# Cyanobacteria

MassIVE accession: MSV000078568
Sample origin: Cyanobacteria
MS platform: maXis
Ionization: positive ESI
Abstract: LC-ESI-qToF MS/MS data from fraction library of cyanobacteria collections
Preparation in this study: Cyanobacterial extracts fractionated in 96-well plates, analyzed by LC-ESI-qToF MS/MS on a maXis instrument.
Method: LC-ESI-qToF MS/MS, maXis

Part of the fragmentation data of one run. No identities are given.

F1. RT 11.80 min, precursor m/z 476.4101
476.4070|100.0
474.4248|5.7
473.3373|4.5
203.0627|3.7
256.3014|3.3
458.3340|3.3
474.6731|3.3
474.7906|3.2
342.8727|3.1
429.4417|3.1
473.1061|3.0
263.1114|3.0
439.1765|3.0
185.1326|2.9
445.4385|2.7
362.9262|2.7
474.3045|2.6
425.4215|2.5
435.8211|2.4
439.2943|2.4
474.3560|2.4
252.1291|2.3

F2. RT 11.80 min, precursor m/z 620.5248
620.5208|100.0
618.5400|18.2
617.4656|17.0
618.5181|16.3
311.2977|12.3
208.1052|10.3
524.6047|9.4
281.0070|8.6
606.4920|8.4
599.5274|8.3
377.2958|7.9
578.0181|7.9
235.0836|7.6
226.9494|7.4
425.3312|7.2
266.2847|7.1
304.2740|7.1
442.3103|6.9
485.3651|6.9
617.3332|6.6
285.1594|6.4
322.3163|6.4

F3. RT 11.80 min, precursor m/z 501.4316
501.4268|100.0
226.9501|43.7
158.9644|20.0
362.9250|16.8
498.5835|6.6
226.9134|5.8
499.3611|5.7
288.2565|5.6
431.9159|5.6
499.4063|5.5
229.0681|5.3
363.9317|5.3
257.1440|5.1
358.3340|5.0
436.3531|4.7
483.3852|4.4
122.0539|4.3
294.9402|4.3
435.3974|4.3
498.5021|4.3
295.9474|4.2

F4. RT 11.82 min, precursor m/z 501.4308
501.4282|100.0
226.9507|56.1
362.9245|6.9
158.9616|6.7
227.9579|6.1
294.9340|5.0
499.3661|4.3
320.8670|3.4
498.5025|3.3
363.9510|3.2
499.8545|3.2
308.3079|3.1
492.2610|3.0
153.8100|3.0
388.8523|2.9
279.2086|2.8
459.3917|2.8
181.0795|2.7
357.1259|2.6
462.4084|2.6
464.3707|2.5
484.4628|2.5

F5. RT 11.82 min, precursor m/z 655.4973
655.4922|100.0
653.4981|64.6
653.5826|10.6
584.4726|9.1
203.1055|8.6
398.8309|8.4
257.2464|7.9
376.2415|7.8
608.4793|7.6
158.0498|7.3
226.9496|7.3
236.1439|7.3
241.1030|7.3
593.4938|7.1
597.9550|7.1
369.2557|6.9
651.5356|6.7
652.5114|6.7
247.1358|6.6
264.2751|6.6
439.4940|6.6
479.9872|6.6

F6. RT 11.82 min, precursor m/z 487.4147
487.4114|100.0
485.3472|8.5
171.0763|4.2
216.9194|4.1
284.8103|3.9
484.5372|3.8
333.1981|3.7
418.0119|3.7
443.3536|3.7
479.2419|3.7
485.1309|3.6
171.1440|3.5
205.0844|3.5
260.2563|3.5
444.3474|3.5
473.4385|3.5
485.3971|3.5
226.9588|3.3
485.7064|2.4

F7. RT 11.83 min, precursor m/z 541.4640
541.4594|100.0
539.4763|12.8
539.6113|9.6
199.1594|9.5
492.5657|9.3
511.3154|9.0
475.3285|8.8
358.3268|8.5
133.1053|8.2
123.1162|7.7
229.1949|7.5
330.8478|7.5
525.4749|7.5
539.5688|7.5
158.9695|7.3
209.2007|7.3
379.3208|7.3
255.2296|6.8
247.2046|6.7
249.2303|6.7
282.3100|6.7
161.0970|6.3

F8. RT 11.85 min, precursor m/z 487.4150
487.4109|100.0
462.7020|8.5
485.3539|7.9
418.9630|7.6
277.2024|7.0
186.0974|6.7
471.4078|6.7
226.9517|6.5
421.2271|6.2
469.9915|6.2
485.3233|6.2
416.2380|6.1
484.3689|5.8
352.8983|5.6
443.3352|5.6
471.5677|5.6
354.8864|5.3
374.3392|5.3

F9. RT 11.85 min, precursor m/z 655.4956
655.4939|100.0
653.4911|24.1
652.5127|10.5
493.5980|7.2
352.8385|6.9
586.7389|6.4
137.1255|6.2
537.4752|6.2
158.9689|6.1
523.4596|6.1
534.5973|6.1
243.9319|6.0
517.4525|6.0
108.0926|5.8
289.1789|5.7
339.3832|5.6
528.4120|5.6
613.3472|5.6
250.2484|5.4
517.0722|5.3
340.3336|5.2
636.9188|5.2

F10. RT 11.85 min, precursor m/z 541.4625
541.4604|100.0
538.5883|10.4
482.4916|6.7
145.1043|6.0
236.2417|5.8
525.4988|5.6
182.1920|5.5
267.2722|5.4
310.3327|5.0
157.0998|4.8
135.1146|4.7
539.5444|4.6
336.2884|4.5
539.4271|4.4
240.2715|4.3
142.1585|4.1
500.2664|4.1
539.3888|3.9
538.4300|3.7
336.9204|3.5

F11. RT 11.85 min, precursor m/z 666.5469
666.5461|100.0
226.9491|17.1
625.5363|15.1
663.4999|11.4
664.4468|11.4
664.5514|11.4
243.9444|10.7
194.0905|9.9
245.1146|9.7
430.9244|9.5
223.0706|8.7
395.9093|8.4
333.1532|8.2
551.3530|8.2
392.2940|8.0
288.2794|7.7
377.1169|7.5
408.3449|7.4
664.4086|7.4
188.0847|7.0
205.0808|7.0
362.9295|7.0

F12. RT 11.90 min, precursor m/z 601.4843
601.4806|100.0
599.4601|8.5
598.5073|6.3
226.9509|5.7
347.2289|5.5
193.0526|2.8
291.2038|2.8
362.9231|2.6
373.2166|2.4
542.5107|2.4
518.3279|2.3
179.0655|2.1
349.2780|2.0
423.3795|2.0
584.4767|2.0
598.4454|2.0
295.9302|1.9
540.5145|1.9
551.3918|1.9
558.5797|1.8
321.2344|1.8
363.3358|1.8

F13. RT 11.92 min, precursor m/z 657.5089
657.5067|100.0
655.4947|54.4
655.5424|21.8
595.4612|19.7
654.5370|12.1
118.1279|9.3
442.3432|9.2
619.0495|9.2
252.8732|9.0
384.2822|8.5
597.5253|8.5
655.6353|8.1
203.0653|7.9
597.4883|7.8
655.7168|7.4
598.5016|7.3
153.0577|6.9
158.9666|6.9
290.2702|6.9
417.3723|6.9
604.3364|6.9
362.9295|6.6

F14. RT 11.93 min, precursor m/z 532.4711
532.4684|100.0
226.9524|31.4
529.4155|16.0
158.9651|11.2
374.3474|11.0
530.4772|11.0
270.2532|10.6
284.2908|10.6
394.6515|10.2
489.8209|10.2
248.1406|10.0
354.3285|9.4
530.4179|9.4
518.4905|9.2
172.1136|8.8
191.0720|8.6
327.0102|8.6
235.1565|8.4
271.2439|8.4
471.7975|8.0
299.2741|7.6
399.2991|7.6

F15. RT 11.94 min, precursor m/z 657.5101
657.5061|100.0
655.4902|39.2
655.5395|11.4
654.5440|6.8
597.4806|6.2
595.4553|4.0
228.8119|3.6
398.3412|3.1
351.2295|3.1
654.4698|2.9
476.4259|2.8
485.4347|2.7
123.0806|2.7
466.3059|2.6
628.4143|2.6
174.0644|2.6
293.1938|2.5
524.8183|2.4
590.5110|2.4
259.1326|2.4
516.8377|2.4
307.7064|2.3

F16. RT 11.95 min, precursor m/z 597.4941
597.4897|100.0
595.4740|30.6
283.3202|23.4
226.9493|23.1
362.9279|19.2
131.0783|16.0
147.1195|13.8
460.7824|13.6
254.2824|13.3
533.4740|12.5
323.2241|12.2
580.4604|12.2
498.4748|12.0
294.9413|11.7
494.5588|11.7
532.4686|11.7
577.4577|11.7
271.2866|11.2
158.9630|10.9
594.5071|10.9
210.0648|10.6
295.9368|10.6

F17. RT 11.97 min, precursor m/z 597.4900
597.4860|100.0
226.9505|7.3
362.9256|5.3
594.5153|3.4
595.4861|3.3
553.4481|3.2
595.6485|3.0
430.9177|2.7
554.4561|2.7
595.3815|2.7
594.6433|2.1
261.1104|2.0
395.8906|2.0
252.2651|2.0
345.2466|2.0
532.4756|2.0
555.4517|2.0
312.3275|1.9
355.0712|1.9
294.9325|1.8
538.5936|1.7
463.3068|1.7

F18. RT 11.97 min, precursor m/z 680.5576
680.5584|100.0
677.4471|13.4
280.2602|10.9
226.9585|9.9
677.5030|9.6
488.4130|8.8
209.1027|8.6
292.2248|8.4
613.5100|8.3
158.9643|8.1
523.2836|8.1
461.3814|7.9
290.2706|7.8
617.2739|7.8
363.2954|7.6
378.3442|7.6
615.5197|7.6
494.5683|7.4
615.4768|7.4
422.2419|7.3
442.2894|7.3
616.5057|7.1

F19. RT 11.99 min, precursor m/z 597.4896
597.4879|100.0
595.4805|3.7
226.9498|1.7
362.9249|1.6
594.6588|1.3
505.4860|1.0
595.3881|1.0
595.6478|1.0
574.7743|0.9
430.9128|0.9
158.9638|0.9
509.3412|0.8
464.6796|0.8
469.3593|0.8
594.4889|0.8
296.9141|0.8
461.1767|0.8
499.3563|0.8
380.2440|0.8
192.1055|0.7
264.2719|0.7
284.2161|0.7

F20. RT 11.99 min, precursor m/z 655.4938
655.4904|100.0
595.4737|13.0
640.5633|12.7
653.5301|6.3
264.2697|4.5
597.4907|4.4
641.5682|4.3
493.5558|3.9
598.4808|3.8
640.9310|3.7
265.2748|3.4
184.8891|3.2
282.2936|3.2
429.3886|3.0
650.8247|3.0
369.1601|3.0
424.7614|3.0
590.8027|3.0
611.4681|3.0
100.0400|2.9
324.3351|2.9
448.3337|2.9

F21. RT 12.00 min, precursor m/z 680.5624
680.5582|100.0
615.4929|7.0
677.4454|5.9
677.1900|4.0
664.3907|3.8
664.4860|3.8
226.9556|3.7
645.5649|3.7
678.5204|3.7
662.5349|3.6
254.2322|3.3
184.8864|3.3
208.1370|3.2
609.4765|3.1
615.5773|3.1
208.1829|3.0
662.5725|2.9
210.1086|2.8
262.1763|2.8
502.4298|2.8
597.4296|2.8
633.4301|2.8

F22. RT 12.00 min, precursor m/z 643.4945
643.4928|100.0
641.5242|37.6
640.5291|14.6
583.4672|8.5
578.8326|7.5
311.2540|7.4
600.3812|7.4
609.4519|7.4
264.2687|7.2
310.3172|7.2
344.2566|7.2
371.1590|7.2
341.2277|6.5
158.9645|6.4
586.4616|6.4
581.1621|6.2
578.5166|6.1
639.5287|6.1
232.0937|5.9
579.4908|5.9
226.9494|5.7
228.2317|5.7

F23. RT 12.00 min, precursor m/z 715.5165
715.5110|100.0
713.5607|31.2
655.4903|10.0
651.4900|8.1
657.4916|8.1
656.4997|7.6
284.8372|6.4
235.1296|6.3
529.4028|6.1
615.4808|6.1
430.9158|6.0
442.3401|6.0
399.2683|5.9
329.1704|5.7
575.1370|5.7
599.3770|5.7
713.6744|5.7
285.1698|5.6
434.3022|5.6
215.1817|5.5
243.9547|5.5
428.3582|5.5

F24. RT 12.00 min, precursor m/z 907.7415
907.7366|100.0
631.2557|21.0
226.9540|13.9
362.9324|11.9
632.2531|10.7
904.5920|10.5
537.2299|7.8
636.8862|7.0
588.2643|6.6
903.5683|5.9
905.5684|5.9
838.8355|5.8
635.3652|5.1
587.2534|4.9
838.6049|4.6
158.9661|4.5
227.2076|4.5
613.2571|4.4
905.6606|4.4
327.1801|4.3
474.4438|4.3
556.2371|4.2

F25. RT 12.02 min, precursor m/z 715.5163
715.5096|100.0
655.4835|33.3
713.5590|23.8
226.9513|17.2
656.4906|14.1
95.0841|10.3
414.2957|9.8
341.8190|9.1
596.4633|9.1
457.3367|8.6
713.4896|8.4
225.0789|8.0
595.4646|7.8
275.1953|7.7
157.1001|7.5
123.1181|7.1
376.8932|7.1
235.1290|6.9
529.4197|6.9
469.3709|6.8
105.0702|6.6
583.8602|6.6

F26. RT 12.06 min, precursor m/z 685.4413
685.4385|100.0
684.5465|0.5

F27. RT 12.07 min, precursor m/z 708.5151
495.2661|100.0
708.5109|68.2
663.4532|55.1
551.3304|52.5
439.2025|29.7
496.2717|28.5
607.3914|25.0
552.3350|23.1
664.4565|20.0
608.3857|9.2
608.4202|8.8
665.4648|8.4
495.5638|7.8
705.4894|6.5
328.0859|6.4
327.0723|6.2
609.3865|6.2
341.2058|5.7
675.6011|5.6
705.5446|5.2
706.4876|5.2
496.1682|5.1

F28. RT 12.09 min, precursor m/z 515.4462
262.3123|100.0
227.0083|88.3
240.0268|60.0
337.3847|53.0
512.5711|53.0
485.3969|49.5
332.9969|48.3
204.1220|47.1
107.9923|44.7
481.5846|44.7
380.2832|43.5
335.8946|42.4
431.0235|42.4
513.5356|42.4
317.3765|41.2
335.3695|41.2

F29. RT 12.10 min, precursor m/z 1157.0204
494.6816|100.0
495.6859|52.4
496.6900|16.0
685.6032|11.9
865.7862|8.8
227.0067|6.0
499.0179|5.7
493.6501|3.7
710.5821|3.4
497.3969|3.3
921.7688|3.3
259.1335|3.2
419.3203|3.2
494.5589|3.2
495.5099|3.0
299.1526|3.0
497.7006|3.0
927.8221|3.0
1012.9156|3.0
490.5601|2.9
652.0248|2.9
295.0184|2.8

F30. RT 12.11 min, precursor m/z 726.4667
685.7595|100.0
686.7631|39.6
687.7655|10.1

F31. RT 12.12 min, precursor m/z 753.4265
685.7591|100.0
686.7628|56.3
709.7106|18.7
712.7260|15.4
687.7672|15.0
711.7167|10.6
710.7186|10.5
749.8696|9.3
751.8914|9.1
393.4629|8.7
596.2224|8.7
466.1096|8.1
696.6699|7.9
255.2544|7.3
146.1872|7.2
682.5444|7.2
750.9152|6.9
108.0176|6.7
359.4385|6.6
259.2520|6.3
497.5022|6.1
695.8714|6.1

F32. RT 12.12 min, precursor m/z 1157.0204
494.7992|100.0
495.8006|29.3
686.7715|7.5
496.8086|5.9
493.6575|4.8
227.0603|4.6
490.6591|3.9
685.7559|3.6
687.7487|3.0
492.6828|2.8
775.9142|2.8
497.8042|2.5
290.1464|2.4
557.1223|2.4
510.5211|2.3
373.4043|2.2
494.9373|2.2
1064.2111|2.2
488.5158|2.1
939.0604|2.1
251.0954|2.1
259.2084|2.1

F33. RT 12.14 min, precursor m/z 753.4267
685.7565|100.0
686.7600|48.3
709.7120|20.6
711.6996|18.5
751.8949|17.9
687.7714|15.8
710.7177|15.1
227.0606|13.7
726.8124|12.1
494.7917|10.4
685.4814|9.0
750.8453|9.0
287.2646|8.8
353.3990|8.6
571.1421|8.4
695.6880|8.4
369.3380|8.1
703.8665|8.1
495.7944|7.9
121.1609|7.7
751.0685|7.7
229.0589|7.6

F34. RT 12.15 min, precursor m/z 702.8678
700.9109|100.0
227.0588|58.3
431.1217|52.2
159.0374|35.8
699.9018|30.0
363.0997|16.6
374.4428|15.8
499.1380|15.6
447.5337|12.5
598.7738|12.5
663.7687|12.5
495.4992|11.7
528.6860|11.7
685.7610|11.7
599.7701|11.5
551.5842|11.1
522.8341|10.1
494.8064|9.9
542.7023|9.9
585.7370|9.7
136.1202|9.3
361.0635|9.3

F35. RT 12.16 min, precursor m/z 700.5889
227.0052|100.0
598.6215|93.6
159.0019|85.5
363.0151|85.5
431.0159|74.1
599.6241|55.9
697.7300|49.1
697.6757|40.0
374.3442|39.6
586.6249|33.6
514.5515|33.2
630.6870|32.3
499.0213|30.9
698.7378|30.0
682.7265|29.6
181.1142|29.1
381.2932|25.5
262.3170|24.5
477.4829|24.5
364.3333|23.6
227.0332|23.2
283.2236|23.2

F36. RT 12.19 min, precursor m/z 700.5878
700.5848|100.0
430.9150|31.5
226.9512|19.5
498.9005|17.2
599.4836|15.8
598.4790|14.8
566.8897|13.6
294.9397|9.9
697.5403|9.3
431.9215|7.6
360.3563|6.9
362.9308|6.9
344.2627|6.5
698.5209|6.4
158.9667|6.2
586.4728|6.0
697.3791|5.8
472.3705|5.5
363.0248|5.3
697.4479|5.3
444.3260|5.0
556.4651|5.0

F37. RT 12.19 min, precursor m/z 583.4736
583.4686|100.0
580.4366|13.1
580.6293|12.4
566.5247|7.8
580.4945|7.2
581.4341|6.4
514.4340|6.0
226.9553|5.5
184.8889|5.2
270.3145|5.2
581.3693|5.2
175.9524|5.1
493.5617|5.1
353.8496|5.0
581.7805|5.0
435.4514|4.7
447.4149|4.7
243.9357|4.5
255.2803|4.5
581.6556|4.5
245.0031|4.4
326.2157|4.4

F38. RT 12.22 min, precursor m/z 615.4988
615.4936|100.0
613.4770|41.2
312.2730|8.2
273.0504|8.1
481.0692|7.9
167.0831|7.6
557.5036|7.0
347.1837|6.9
556.4890|6.7
612.5223|6.7
292.2715|6.6
549.5246|6.6
554.4813|6.6
415.5089|6.4
362.2671|6.3
516.7166|6.3
334.1651|6.1
570.3878|6.0
374.3367|5.8
613.8929|5.8
613.5823|5.5
234.1935|5.4

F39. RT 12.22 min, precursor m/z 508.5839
508.5774|100.0
506.4564|15.9
506.5221|6.4
440.1033|5.7
270.3097|5.5
489.2627|5.4
132.9859|5.3
256.2946|4.9
463.1962|4.8
257.3111|4.7
184.8864|4.6
445.8044|4.6
226.9615|4.3
469.3695|4.3
372.9786|4.1
493.5645|4.1
475.4369|4.0
499.1026|4.0
283.2706|3.9
463.3204|3.9
505.4956|3.4
506.5666|3.0

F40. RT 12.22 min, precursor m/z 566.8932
563.4986|100.0
564.5013|69.4
158.9632|24.8
362.9249|24.3
226.9510|18.5
295.9408|15.6
294.9390|12.2
430.9124|11.9
346.2423|9.7
564.6412|9.7
565.2988|9.7
466.5320|9.2
496.9884|8.8
439.3479|8.7
564.3197|8.7
478.5623|8.1
90.9726|7.6
510.5534|7.5
492.5568|7.1
368.0748|6.8
563.3508|6.8
565.3770|6.8

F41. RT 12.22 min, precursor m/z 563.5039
563.5023|100.0
226.9509|15.4
362.9272|7.2
560.5135|5.3
294.9436|5.1
158.9630|4.6
430.9179|4.2
561.4413|3.6
506.2737|3.1
208.1082|3.0
502.2958|2.7
561.5083|2.7
558.5145|2.6
494.3695|2.5
493.3788|2.4
249.7489|2.4
498.9026|2.4
264.2654|2.3
283.2538|2.3
547.5062|2.2
431.7136|2.2
510.5460|2.2

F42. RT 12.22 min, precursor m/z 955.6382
955.6318|100.0
951.6139|35.8
494.5656|24.0
953.6436|19.3
735.5328|16.8
953.7285|13.3
952.6204|11.5
953.6198|9.8
411.3447|9.5
652.8418|9.5
641.6111|8.7
391.2554|8.3
226.9474|8.2
486.3570|8.0
619.4620|8.0
736.5441|8.0
821.6709|7.8
353.2212|7.7
953.8182|7.7
158.9695|7.5
555.3581|7.5
498.3692|7.3

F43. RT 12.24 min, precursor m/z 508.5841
506.5729|100.0
441.4106|57.2
506.6871|36.4
331.3243|33.6
406.4622|31.4
445.5101|30.0
463.5281|30.0
383.4297|28.6
183.1019|27.9
436.0612|27.9
446.4391|27.9
256.3180|27.1
230.9821|25.7
318.8531|25.0
487.3852|25.0

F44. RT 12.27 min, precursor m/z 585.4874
583.7369|100.0
538.7897|37.2
582.6792|32.4
582.7218|32.4
583.8427|32.4
217.0273|31.8
583.1647|31.8
431.1226|31.1
209.1926|29.7
306.2437|29.1
582.9044|29.1
159.0342|27.7
542.7572|26.4
561.9770|25.7
555.1360|25.0
379.0804|23.6
431.7884|23.6
564.7895|16.9

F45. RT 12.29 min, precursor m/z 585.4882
583.7450|100.0
189.2151|52.3
372.3457|51.2
582.7687|50.0
386.3542|48.8
388.2975|48.8
272.2968|47.7
331.3793|43.0
97.1098|41.9
289.3456|41.9
447.0980|41.9
509.8042|41.9
529.6637|41.9
537.8224|41.9
539.7959|41.9

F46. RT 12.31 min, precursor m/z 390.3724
364.8369|100.0
287.1112|79.7
333.1914|73.4
287.1885|71.9
367.3773|70.3
378.6875|68.8
276.1814|64.0
352.8951|64.0
177.1094|62.5
252.9310|60.9
349.0318|60.9
166.1170|57.8
323.0561|56.2
385.9371|37.5

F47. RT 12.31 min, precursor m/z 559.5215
264.2520|100.0
352.9939|100.0
556.7111|96.4
557.5790|96.4
495.5289|87.5
228.0138|85.7
388.4333|85.7
131.1185|83.9
517.4788|83.9
525.9628|83.9
555.6084|82.1
556.4747|78.6
556.6030|75.0
303.1477|69.7
557.4821|67.9
158.9961|66.1
391.6766|66.1
421.8736|66.1
227.0020|64.3
475.4991|64.3
431.0171|60.7
557.6225|58.9

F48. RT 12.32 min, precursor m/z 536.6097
534.6031|100.0
472.9113|72.2
534.4696|72.2
178.2051|65.3
533.5298|63.9
533.4117|61.1
237.1661|57.0
263.3131|55.6
285.3583|54.2
480.5823|54.2
501.5913|54.2
281.1723|52.8
497.1298|52.8
159.0037|50.0
225.1165|50.0
282.3418|50.0
317.8821|50.0
346.3965|50.0
518.6931|50.0
257.0057|48.6
533.4597|48.6
534.8701|48.6

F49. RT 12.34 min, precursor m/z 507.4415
507.4374|100.0
504.5066|4.2
504.4347|3.8
271.3226|3.7
270.3138|3.1
405.9203|3.0
278.7959|2.8
251.2730|2.8
278.2808|2.7
282.3260|2.7
126.0684|2.6
253.1062|2.4
505.8158|2.4
265.2752|2.3
305.2360|2.3
450.5223|2.3
505.2973|2.3
466.5027|2.2
498.5414|2.2
503.9286|2.2
441.2979|2.2
475.4445|2.1

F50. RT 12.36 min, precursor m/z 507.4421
507.4377|100.0
504.5132|1.8
505.4576|1.4
489.5784|1.1
504.4217|1.0
316.7939|0.9
436.3772|0.9
502.2543|0.8
328.2817|0.8
207.1297|0.8
270.3128|0.8
442.0207|0.8
256.3048|0.7
285.2530|0.7
393.0200|0.7
505.2594|0.7
469.3923|0.7
476.4951|0.7
505.5162|0.7
233.0430|0.7
346.7749|0.7
284.1548|0.6

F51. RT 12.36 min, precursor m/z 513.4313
513.4265|100.0
510.4448|5.0
510.5106|4.9
510.5811|4.0
510.6525|3.2
331.1367|3.2
511.0034|3.2
245.0992|2.9
510.3467|2.7
473.3722|2.6
285.0715|2.6
464.5452|2.6
473.1037|2.6
243.9388|2.5
511.4102|2.4

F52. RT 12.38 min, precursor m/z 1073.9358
615.4948|100.0
481.4224|80.5
616.4995|44.6
482.4243|21.8
617.5040|8.0
483.4231|5.7
616.2781|2.8
430.9091|2.8
618.4991|2.6
613.4660|2.4
614.5298|2.4
1031.6836|2.2
1069.8318|2.1
350.2005|2.0
390.1724|2.0

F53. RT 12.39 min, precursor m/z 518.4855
516.4719|100.0
270.3149|18.1
234.2203|11.7
515.4600|11.7
136.1067|9.3
223.8532|8.8
277.1728|8.6
362.9369|8.0
365.1204|7.6
502.5710|7.3
107.9685|7.1
155.0660|6.7
280.2497|6.5
147.9953|6.1
515.3646|5.2
262.2555|5.0

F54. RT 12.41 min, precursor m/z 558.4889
558.4851|100.0
555.4733|10.8
504.4601|5.8
556.4716|5.7
555.3705|5.0
556.5343|4.8
317.3360|4.6
294.9513|4.4
333.3169|4.4
313.2788|4.2
352.9135|4.2
388.3582|4.1
252.8813|4.0
554.2969|3.9
371.0619|3.8
109.0965|3.7
328.2239|3.7
226.9505|3.6
545.4992|3.6
444.3963|3.5
204.0704|3.3
550.5919|3.3

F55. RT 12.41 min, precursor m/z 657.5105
657.5047|100.0
655.5404|16.1
655.4880|8.9
597.4811|6.4
598.4762|5.2
525.2739|4.2
183.0640|4.1
474.3165|4.1
95.0821|4.1
282.2791|3.9
290.8298|3.8
619.0143|3.8
558.4745|3.5
592.5872|3.4
654.5296|3.4
593.5012|3.3
340.9289|3.2
445.2359|3.2
477.0991|3.2
643.4785|3.2
369.2698|3.1
600.8427|3.1

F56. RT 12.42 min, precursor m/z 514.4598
514.4564|100.0
511.5633|7.2
474.3945|6.6
512.4821|5.8
256.2601|5.5
379.9080|5.3
243.9352|5.2
139.1467|4.9
172.1056|4.7
511.8132|4.7
354.8192|4.6
381.2991|4.5
320.9556|4.3
449.4075|4.2
463.4775|4.2
375.8929|4.1
509.8117|4.1
512.4283|3.2

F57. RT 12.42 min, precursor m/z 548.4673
548.4615|100.0
326.3027|37.0
298.2761|28.3
270.2406|25.0
481.4183|18.8
226.9519|14.2
546.4913|11.1
482.4396|11.0
327.3015|10.2
271.2439|9.8
546.3861|8.7
179.1237|8.5
299.2842|7.9
326.3947|7.5
545.5317|7.0
242.2130|6.7
500.3069|6.7
282.3192|6.4
479.7895|6.4
546.4536|6.4
184.8912|6.2
263.8151|6.2

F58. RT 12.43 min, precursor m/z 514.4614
514.4601|100.0
512.4426|8.9
347.1869|7.1
191.1767|6.9
383.1752|6.5
189.9842|6.2
495.4979|6.2
511.5836|6.2
262.2564|6.1
172.1137|5.8
402.0443|5.8
385.1804|5.7
510.7188|5.7
243.9200|5.5
470.3636|5.5
483.0611|5.4
227.9488|5.2
276.8883|5.2
294.9380|5.2
378.8939|5.2
511.8277|5.2
268.1390|4.9

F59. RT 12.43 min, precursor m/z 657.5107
657.5057|100.0
655.5571|20.3
655.4883|13.9
106.0642|10.1
344.2264|9.2
655.4341|8.3
493.6654|7.6
654.9937|7.6
305.1737|7.3
514.4291|7.3
558.4483|7.2
494.5591|7.0
647.1678|7.0
243.1125|6.9
621.3945|6.9
97.0270|6.7
587.5648|6.7
590.4921|6.6
597.3506|6.6
183.0728|6.4
445.0602|6.4
517.4445|6.4

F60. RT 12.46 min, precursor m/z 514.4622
243.9874|100.0
378.9741|64.0
447.8688|64.0
312.1762|60.5
511.8378|60.5
388.2861|59.3
445.3491|59.3
511.7117|53.5
153.0814|52.3
512.4036|52.3
252.9353|51.2
503.5987|51.2
504.3718|51.2
512.6644|51.2
226.9991|50.0
446.5261|48.8
511.9213|48.8
512.4684|48.8
400.3093|46.5
106.9694|44.2
300.9544|44.2
163.0960|43.0
